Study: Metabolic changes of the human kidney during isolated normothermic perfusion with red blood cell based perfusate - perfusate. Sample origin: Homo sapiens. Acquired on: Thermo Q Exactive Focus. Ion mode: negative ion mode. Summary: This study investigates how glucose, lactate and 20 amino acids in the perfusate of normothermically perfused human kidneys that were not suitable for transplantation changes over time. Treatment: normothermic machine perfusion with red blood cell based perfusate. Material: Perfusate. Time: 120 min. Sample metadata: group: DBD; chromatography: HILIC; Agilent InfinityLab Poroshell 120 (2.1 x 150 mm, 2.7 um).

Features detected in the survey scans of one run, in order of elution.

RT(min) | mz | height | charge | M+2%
1.98 | 151.061 | 4.3e4 | - | -
1.98 | 136.991 | 4.2e4 | - | -
1.99 | 265.147 | 2.7e5 | - | -
1.99 | 282.044 | 2.2e5 | - | -
1.99 | 297.152 | 1.7e5 | 1 | -
1.99 | 205.159 | 1.6e5 | - | -
1.99 | 222.080 | 1.6e5 | - | -
1.99 | 171.012 | 8.7e4 | - | -
1.99 | 309.173 | 6.7e4 | - | -
1.99 | 307.264 | 6.3e4 | - | -
1.99 | 197.038 | 6.2e4 | - | -
1.99 | 99.925 | 5.6e4 | - | -
1.99 | 185.048 | 4.1e4 | - | -
1.99 | 270.088 | 3.9e4 | - | -
1.99 | 213.067 | 3.5e4 | - | -
1.99 | 295.107 | 3.3e4 | - | -
1.99 | 173.957 | 3.1e4 | - | -
1.99 | 311.295 | 1.7e5 | 1 | -
1.99 | 343.265 | 1.1e5 | - | -
1.99 | 236.096 | 1.1e5 | - | -
1.99 | 367.357 | 9.8e4 | 1 | -
1.99 | 124.991 | 8.9e4 | - | -
1.99 | 363.251 | 8.7e4 | - | -
1.99 | 305.248 | 7.5e4 | - | -
1.99 | 339.208 | 6.0e4 | - | -
1.99 | 381.373 | 4.6e4 | - | -
1.99 | 339.326 | 4.5e4 | - | -
1.99 | 208.017 | 4.4e4 | - | -
1.99 | 422.116 | 4.3e4 | - | -
1.99 | 225.981 | 4.2e4 | - | -
1.99 | 250.111 | 3.8e4 | - | -
1.99 | 258.991 | 3.2e4 | - | -
1.99 | 192.033 | 3.1e4 | - | -
2.00 | 345.281 | 2.3e5 | 1 | -
2.00 | 343.284 | 1.4e5 | - | -
2.00 | 315.209 | 1.3e5 | - | -
2.00 | 365.266 | 1.3e5 | - | -
2.00 | 375.220 | 1.0e5 | - | -
2.00 | 341.222 | 1.0e5 | - | -
2.00 | 215.082 | 9.8e4 | - | -
2.00 | 97.965 | 8.7e4 | - | -
2.00 | 312.171 | 8.1e4 | - | -
2.00 | 327.232 | 8.0e4 | - | -
2.00 | 329.922 | 7.6e4 | - | -
2.00 | 344.285 | 7.4e4 | - | -
2.00 | 341.269 | 6.9e4 | - | -
2.00 | 269.031 | 5.5e4 | - | -
2.00 | 212.839 | 4.0e4 | - | -
2.00 | 295.264 | 3.9e4 | - | -
2.00 | 342.270 | 3.7e4 | - | -
2.00 | 353.199 | 3.5e4 | - | -
2.00 | 88.004 | 3.2e4 | - | -
2.00 | 157.991 | 3.1e4 | - | -
2.00 | 267.232 | 2.1e5 | 1 | -
2.00 | 277.217 | 1.6e5 | - | -
2.00 | 224.062 | 1.4e5 | 2 | -
2.00 | 297.279 | 7.4e4 | - | -
2.00 | 349.204 | 7.3e4 | - | -
2.00 | 329.269 | 6.7e4 | - | -
2.00 | 539.504 | 6.6e4 | - | -
2.00 | 92.025 | 6.4e4 | - | -
2.00 | 197.060 | 6.2e4 | - | -
2.00 | 199.064 | 5.8e4 | - | -
2.00 | 131.957 | 5.4e4 | - | -
2.00 | 173.005 | 5.4e4 | - | -
2.00 | 133.991 | 5.0e4 | - | -
2.00 | 270.798 | 4.7e4 | - | -
2.00 | 395.388 | 4.4e4 | - | -
2.00 | 185.118 | 4.3e4 | - | -
2.00 | 194.987 | 4.0e4 | - | -
2.00 | 365.236 | 3.9e4 | - | -
2.00 | 183.015 | 3.9e4 | - | -
2.00 | 142.982 | 3.5e4 | - | -
2.01 | 337.235 | 2.1e5 | - | -
2.01 | 192.989 | 1.1e5 | - | -
2.01 | 315.188 | 6.4e4 | - | -
2.01 | 337.204 | 4.9e4 | - | -
2.01 | 158.057 | 3.6e4 | - | -
2.02 | 278.994 | 2.2e5 | - | -
2.02 | 313.191 | 2.2e5 | - | -
2.02 | 349.352 | 1.7e5 | - | -
2.02 | 225.007 | 1.7e5 | - | -
2.02 | 239.201 | 1.4e5 | - | -
2.02 | 336.373 | 1.2e5 | - | -
2.02 | 301.238 | 1.2e5 | - | -
2.02 | 332.915 | 1.1e5 | - | -
2.02 | 312.329 | 1.1e5 | - | -
2.02 | 327.253 | 1.1e5 | - | -
2.02 | 292.344 | 1.0e5 | - | -
2.02 | 511.472 | 1.0e5 | - | -
2.02 | 280.991 | 8.8e4 | - | -
2.02 | 215.032 | 8.1e4 | - | -
2.02 | 315.041 | 6.9e4 | - | -
2.02 | 110.899 | 6.8e4 | - | -
2.02 | 323.189 | 6.4e4 | - | -
2.02 | 187.097 | 6.0e4 | - | -
2.02 | 542.318 | 5.6e4 | - | -
2.02 | 289.193 | 5.6e4 | - | -
2.02 | 159.056 | 4.4e4 | - | -
2.02 | 266.803 | 4.2e4 | - | -
